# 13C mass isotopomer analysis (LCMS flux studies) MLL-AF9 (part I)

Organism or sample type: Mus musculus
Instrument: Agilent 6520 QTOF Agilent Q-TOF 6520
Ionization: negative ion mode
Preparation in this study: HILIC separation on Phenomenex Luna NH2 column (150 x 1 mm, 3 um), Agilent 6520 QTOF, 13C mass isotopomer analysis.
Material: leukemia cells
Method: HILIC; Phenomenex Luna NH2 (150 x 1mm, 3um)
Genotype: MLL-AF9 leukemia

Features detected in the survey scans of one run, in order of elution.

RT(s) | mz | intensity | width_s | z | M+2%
148 | 742.449 | 1.6e3 | 10 | - | -
148 | 336.266 | 1.6e3 | 13 | - | -
149 | 588.373 | 4.1e3 | 9 | 1 | -
149 | 832.561 | 3.9e3 | 22 | 1 | -
149 | 153.992 | 1.8e3 | 20 | - | -
149 | 778.549 | 1.3e3 | 23 | 1 | -
149 | 280.060 | 1.2e3 | 5 | - | -
150 | 590.362 | 5.3e3 | 9 | 1 | 37
150 | 614.401 | 3.4e3 | 7 | 1 | -
150 | 305.080 | 2.3e3 | 6 | - | -
150 | 642.426 | 2.3e3 | 12 | 1 | 39
150 | 670.422 | 2.2e3 | 12 | - | -
150 | 849.633 | 1.7e3 | 30 | - | -
150 | 852.551 | 1.7e3 | 15 | - | -
150 | 666.463 | 1.3e3 | 6 | - | -
150 | 629.536 | 1.3e3 | 9 | - | -
150 | 444.972 | 1.2e3 | 33 | - | -
151 | 263.045 | 3.5e3 | 22 | - | -
151 | 585.375 | 2.0e3 | 7 | - | -
151 | 293.053 | 1.8e3 | 16 | - | -
151 | 330.976 | 1.8e3 | 17 | - | -
151 | 195.810 | 1.6e3 | 15 | - | -
151 | 829.285 | 1.6e3 | 78 | 1 | -
151 | 696.176 | 1.6e3 | 19 | - | -
151 | 197.806 | 1.5e3 | 79 | - | -
151 | 804.399 | 1.5e3 | 5 | - | -
151 | 694.462 | 1.5e3 | 9 | - | -
151 | 390.302 | 1.4e3 | 14 | - | -
151 | 646.449 | 1.4e3 | 23 | 1 | -
151 | 523.106 | 1.3e3 | 93 | - | -
152 | 752.554 | 3.0e3 | 28 | - | -
152 | 785.515 | 2.3e3 | 12 | - | -
152 | 728.552 | 2.1e3 | 26 | 1 | -
152 | 326.035 | 1.8e3 | 63 | - | -
152 | 372.155 | 1.6e3 | 5 | - | -
152 | 525.285 | 1.5e3 | 11 | - | -
152 | 856.555 | 1.3e3 | 34 | - | -
152 | 830.532 | 1.2e3 | 7 | - | -
152 | 845.637 | 1.2e3 | 8 | - | -
153 | 258.920 | 4.7e3 | 28 | - | -
153 | 497.251 | 3.0e3 | 16 | 1 | -
153 | 618.390 | 1.7e3 | 11 | - | -
153 | 696.443 | 1.6e3 | 17 | 1 | -
153 | 727.547 | 1.4e3 | 29 | - | -
153 | 748.471 | 1.3e3 | 11 | - | -
153 | 724.478 | 1.2e3 | 29 | - | -
153 | 876.586 | 1.2e3 | 17 | - | -
153 | 723.467 | 1.2e3 | 9 | - | -
153 | 672.439 | 1.2e3 | 6 | - | -
154 | 489.277 | 5.1e3 | 6 | 1 | -
154 | 645.447 | 3.2e3 | 23 | - | -
154 | 433.139 | 2.2e3 | 5 | - | -
154 | 846.622 | 2.1e3 | 19 | - | -
154 | 330.918 | 2.0e3 | 28 | - | -
154 | 130.992 | 1.9e3 | 39 | - | -
154 | 443.235 | 1.9e3 | 10 | - | -
154 | 720.479 | 1.8e3 | 16 | - | -
154 | 596.425 | 1.4e3 | 11 | - | -
154 | 671.270 | 1.3e3 | 9 | - | -
155 | 796.511 | 4.3e3 | 18 | 1 | 48
155 | 847.641 | 3.8e3 | 35 | - | -
155 | 619.430 | 3.0e3 | 22 | - | -
155 | 572.382 | 1.7e3 | 10 | 1 | -
155 | 599.373 | 1.5e3 | 18 | - | -
155 | 280.983 | 1.5e3 | 17 | - | -
155 | 274.050 | 1.4e3 | 23 | - | -
156 | 820.548 | 3.0e3 | 21 | 1 | -
156 | 349.240 | 2.4e3 | 7 | - | -
156 | 858.569 | 1.9e3 | 13 | - | -
156 | 768.534 | 1.7e3 | 13 | - | -
156 | 230.985 | 1.7e3 | 29 | - | -
156 | 411.107 | 1.3e3 | 14 | - | -
156 | 854.542 | 1.3e3 | 10 | - | -
157 | 822.565 | 2.7e3 | 32 | 1 | -
157 | 624.416 | 1.4e3 | 9 | - | -
158 | 335.224 | 4.4e3 | 7 | - | -
158 | 365.246 | 2.3e3 | 41 | - | -
158 | 439.272 | 1.8e3 | 8 | - | -
158 | 259.919 | 1.2e3 | 20 | - | -
158 | 883.525 | 1.2e3 | 9 | - | -
159 | 552.272 | 4.7e3 | 7 | 1 | -
159 | 351.219 | 4.2e3 | 7 | - | -
159 | 809.544 | 2.2e3 | 6 | - | -
159 | 556.309 | 1.9e3 | 7 | - | -
159 | 858.557 | 1.8e3 | 15 | - | -
159 | 881.501 | 1.5e3 | 5 | - | -
159 | 852.557 | 1.3e3 | 6 | - | -
159 | 580.076 | 1.2e3 | 33 | - | -
160 | 784.519 | 4.9e3 | 33 | - | -
160 | 708.480 | 3.7e3 | 19 | 1 | -
160 | 425.256 | 2.8e3 | 6 | - | -
160 | 368.974 | 2.2e3 | 5 | - | -
160 | 435.313 | 1.8e3 | 4 | 1 | -
160 | 154.946 | 1.6e3 | 77 | - | -
160 | 629.530 | 1.6e3 | 10 | - | -
160 | 258.062 | 1.3e3 | 15 | - | -
160 | 616.404 | 1.2e3 | 15 | - | -
160 | 483.296 | 1.2e3 | 6 | - | -
161 | 669.291 | 2.3e3 | 14 | 1 | -
161 | 586.231 | 1.8e3 | 5 | - | -
161 | 261.054 | 1.7e3 | 35 | - | -
161 | 469.284 | 1.6e3 | 7 | - | -
161 | 411.243 | 1.5e3 | 6 | - | -
161 | 485.277 | 1.5e3 | 11 | 1 | -
161 | 697.173 | 1.4e3 | 51 | - | -
162 | 834.572 | 5.2e3 | 29 | - | -
162 | 250.143 | 3.6e3 | 7 | - | -
162 | 686.440 | 2.8e3 | 11 | 1 | -
162 | 323.188 | 2.7e3 | 6 | - | -
162 | 775.460 | 2.6e3 | 9 | - | -
162 | 735.496 | 2.4e3 | 13 | - | -
162 | 833.526 | 1.8e3 | 6 | - | -
162 | 629.538 | 1.7e3 | 45 | - | -
162 | 859.548 | 1.4e3 | 16 | - | -
163 | 734.496 | 4.5e3 | 23 | 1 | -
163 | 811.539 | 4.5e3 | 28 | - | -
163 | 180.988 | 1.3e3 | 54 | - | -
163 | 404.148 | 1.3e3 | 15 | - | -
164 | 835.556 | 2.8e3 | 17 | - | -
164 | 686.451 | 2.8e3 | 13 | 1 | -
164 | 172.956 | 2.3e3 | 10 | - | -
164 | 279.231 | 1.9e3 | 5 | - | -
164 | 249.974 | 1.6e3 | 42 | - | -
164 | 923.463 | 1.4e3 | 8 | 1 | -
165 | 397.225 | 3.0e3 | 4 | - | -
165 | 815.492 | 2.8e3 | 8 | - | -
165 | 478.273 | 2.4e3 | 5 | - | -
165 | 816.510 | 1.5e3 | 8 | - | -
165 | 763.485 | 1.3e3 | 4 | - | -
165 | 877.611 | 1.3e3 | 26 | - | -
166 | 302.064 | 4.9e3 | 30 | - | -
166 | 836.554 | 3.9e3 | 30 | 1 | -
166 | 271.094 | 3.5e3 | 4 | - | -
166 | 583.368 | 1.2e3 | 6 | - | -
167 | 812.537 | 4.5e3 | 27 | 1 | -
167 | 417.209 | 4.0e3 | 8 | 1 | -
167 | 420.091 | 2.7e3 | 7 | - | -
167 | 785.521 | 2.6e3 | 24 | - | -
167 | 709.374 | 2.3e3 | 9 | - | -
167 | 304.063 | 1.9e3 | 34 | - | -
167 | 773.502 | 1.3e3 | 9 | - | -
168 | 283.060 | 5.5e3 | 4 | - | -
168 | 349.204 | 2.5e3 | 8 | - | -
168 | 397.157 | 2.3e3 | 6 | - | -
168 | 345.093 | 1.7e3 | 8 | - | -
168 | 861.583 | 1.3e3 | 13 | - | -
168 | 746.493 | 1.2e3 | 8 | - | -
168 | 830.525 | 1.2e3 | 13 | - | -
169 | 583.267 | 5.4e3 | 8 | 1 | -
169 | 738.471 | 5.1e3 | 24 | 1 | -
169 | 271.098 | 3.5e3 | 32 | - | -
169 | 509.217 | 2.9e3 | 8 | - | -
169 | 284.050 | 1.2e3 | 17 | - | -
170 | 765.473 | 4.8e3 | 11 | 1 | -
170 | 245.066 | 2.1e3 | 25 | - | -
170 | 649.388 | 1.9e3 | 10 | - | -
170 | 459.366 | 1.3e3 | 15 | - | -
171 | 787.519 | 3.3e3 | 22 | - | -
171 | 383.141 | 2.8e3 | 8 | - | -
171 | 821.545 | 1.5e3 | 13 | - | -
171 | 809.325 | 1.2e3 | 6 | - | -
171 | 778.525 | 1.2e3 | 12 | 1 | -
172 | 786.522 | 4.0e3 | 41 | - | -
172 | 526.290 | 3.1e3 | 11 | - | -
172 | 407.260 | 1.5e3 | 15 | - | -
172 | 814.527 | 1.3e3 | 25 | - | -
172 | 875.462 | 1.2e3 | 8 | - | -
172 | 110.024 | 1.2e3 | 25 | - | -
173 | 737.473 | 5.3e3 | 22 | - | -
173 | 251.130 | 1.6e3 | 5 | - | -
173 | 446.331 | 1.2e3 | 5 | - | -
174 | 729.471 | 4.4e3 | 12 | - | -
174 | 762.493 | 4.2e3 | 33 | 1 | -
174 | 406.260 | 3.4e3 | 10 | 1 | -
174 | 369.126 | 3.0e3 | 8 | - | -
174 | 703.464 | 2.4e3 | 8 | - | -
174 | 741.477 | 2.0e3 | 12 | - | -
174 | 564.341 | 1.7e3 | 14 | - | -
174 | 752.537 | 1.5e3 | 12 | - | -
174 | 846.578 | 1.4e3 | 8 | - | -
174 | 432.279 | 1.4e3 | 9 | - | -
174 | 472.344 | 1.3e3 | 11 | - | -
175 | 244.064 | 5.0e3 | 24 | - | -
175 | 303.230 | 3.1e3 | 11 | - | -
175 | 558.239 | 2.9e3 | 9 | 1 | 44
175 | 806.527 | 1.9e3 | 14 | - | -
175 | 683.570 | 1.6e3 | 26 | - | -
175 | 755.503 | 1.5e3 | 12 | - | -
175 | 200.056 | 1.4e3 | 18 | - | -
176 | 805.507 | 2.2e3 | 13 | - | -
176 | 754.508 | 1.8e3 | 50 | - | -
176 | 337.185 | 1.4e3 | 11 | - | -
176 | 795.307 | 1.3e3 | 7 | - | -
176 | 809.545 | 1.3e3 | 34 | - | -
176 | 246.070 | 1.2e3 | 22 | - | -
176 | 590.449 | 1.2e3 | 9 | - | -
177 | 520.255 | 3.6e3 | 10 | 1 | -
177 | 345.100 | 1.7e3 | 7 | - | -
177 | 748.479 | 1.7e3 | 11 | - | -
177 | 269.054 | 1.3e3 | 40 | - | -
